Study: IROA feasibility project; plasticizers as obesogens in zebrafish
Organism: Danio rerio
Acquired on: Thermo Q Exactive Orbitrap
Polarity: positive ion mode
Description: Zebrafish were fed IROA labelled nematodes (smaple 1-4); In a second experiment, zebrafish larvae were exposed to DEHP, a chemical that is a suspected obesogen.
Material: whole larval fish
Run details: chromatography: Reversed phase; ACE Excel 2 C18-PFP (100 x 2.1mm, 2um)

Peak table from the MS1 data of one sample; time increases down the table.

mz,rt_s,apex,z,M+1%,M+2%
175.071,64,1.2e5,-,-,-
199.063,64,7.1e4,2,22,-
110.071,64,2.6e5,1,8,-
156.076,64,1.2e5,-,-,-
89.023,64,1.2e5,-,-,-
100.039,64,1.0e5,-,-,-
152.082,64,9.1e4,-,-,-
90.020,64,6.3e4,-,-,-
171.025,64,1.8e5,2,16,-
101.528,64,1.2e5,-,-,-
111.039,64,1.2e5,-,-,-
180.077,64,1.1e5,-,-,-
136.526,64,1.1e5,-,-,-
236.043,64,4.5e4,-,-,-
173.164,65,1.7e5,1,13,-
304.994,65,1.6e5,-,-,-
140.023,65,9.4e4,-,-,-
185.064,65,9.2e4,-,-,-
150.512,65,8.6e4,-,-,-
289.023,65,2.9e5,1,13,-
141.054,65,2.8e5,1,7,-
126.066,65,2.0e5,-,-,-
159.517,65,1.0e5,2,19,-
233.049,65,1.0e5,2,32,-
232.030,65,8.8e4,-,-,-
173.044,65,5.6e4,-,-,-
153.527,65,5.2e4,-,-,-
249.035,65,4.8e4,-,-,-
250.129,65,4.7e4,-,-,-
169.049,65,1.9e5,-,-,-
145.097,65,9.2e4,-,-,-
326.074,65,8.7e4,2,30,-
431.114,65,8.5e4,1,24,-
222.096,65,7.6e4,-,-,-
149.028,65,5.1e4,-,-,-
80.050,65,4.9e4,-,-,-
190.604,65,4.7e4,-,-,-
143.542,65,4.6e4,-,-,-
142.525,65,3.4e5,-,-,-
194.613,65,8.4e4,-,-,-
